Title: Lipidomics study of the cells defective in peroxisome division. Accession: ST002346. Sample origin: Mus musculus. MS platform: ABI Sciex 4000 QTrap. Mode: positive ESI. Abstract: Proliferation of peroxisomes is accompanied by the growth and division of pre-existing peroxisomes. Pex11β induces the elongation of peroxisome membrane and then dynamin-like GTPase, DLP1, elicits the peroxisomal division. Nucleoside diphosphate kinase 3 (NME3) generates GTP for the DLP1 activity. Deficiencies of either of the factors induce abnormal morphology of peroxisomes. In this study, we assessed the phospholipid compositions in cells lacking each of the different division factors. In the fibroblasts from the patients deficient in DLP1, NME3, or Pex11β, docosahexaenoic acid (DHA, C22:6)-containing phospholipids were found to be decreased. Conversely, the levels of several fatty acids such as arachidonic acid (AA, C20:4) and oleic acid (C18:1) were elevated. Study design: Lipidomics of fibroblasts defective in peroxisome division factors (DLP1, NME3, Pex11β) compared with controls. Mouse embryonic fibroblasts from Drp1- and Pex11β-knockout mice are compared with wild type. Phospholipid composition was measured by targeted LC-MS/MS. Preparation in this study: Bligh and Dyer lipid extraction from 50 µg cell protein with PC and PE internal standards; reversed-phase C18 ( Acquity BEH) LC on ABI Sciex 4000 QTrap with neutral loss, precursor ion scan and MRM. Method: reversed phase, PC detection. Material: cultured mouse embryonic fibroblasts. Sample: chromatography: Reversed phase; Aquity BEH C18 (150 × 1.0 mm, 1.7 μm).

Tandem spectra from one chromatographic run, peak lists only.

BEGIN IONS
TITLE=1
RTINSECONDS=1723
603.9 100
END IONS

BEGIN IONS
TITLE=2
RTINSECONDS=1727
439.3 100
END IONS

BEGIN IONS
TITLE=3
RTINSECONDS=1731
678.2 100
END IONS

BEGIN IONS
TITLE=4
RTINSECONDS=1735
593.0 100
604.7 100
696.7 100
739.9 100
797.3 100
1081.3 100
END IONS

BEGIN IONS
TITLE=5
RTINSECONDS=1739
666.6 100
END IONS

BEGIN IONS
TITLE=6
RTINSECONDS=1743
453.1 100
511.1 100
593.9 100
604.2 100
604.9 100
662.6 100
716.6 100
729.8 100
894.8 100
1147.9 100
END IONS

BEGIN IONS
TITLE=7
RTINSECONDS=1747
552.9 50
553.8 50
592.7 50
593.8 50
632.4 100
634.8 50
804.7 50
891.1 50
END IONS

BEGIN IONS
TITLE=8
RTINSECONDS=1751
553.0 50
592.7 50
616.3 50
670.6 100
692.5 100
753.2 50
790.8 50
858.0 50
END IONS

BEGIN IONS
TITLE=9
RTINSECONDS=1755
585.5 100
592.8 50
594.0 50
594.2 50
608.8 50
692.4 50
745.6 50
882.5 50
894.6 50
END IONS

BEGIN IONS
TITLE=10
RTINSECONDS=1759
591.5 50
592.2 50
593.3 100
604.7 50
691.0 50
691.9 100
END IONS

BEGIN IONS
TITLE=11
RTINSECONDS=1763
480.6 50
537.4 100
617.6 50
691.3 50
712.7 50
795.4 50
884.8 50
915.2 100
END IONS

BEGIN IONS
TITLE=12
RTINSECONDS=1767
449.6 50
592.6 50
595.0 100
605.5 50
717.2 50
891.5 50
1021.7 100
END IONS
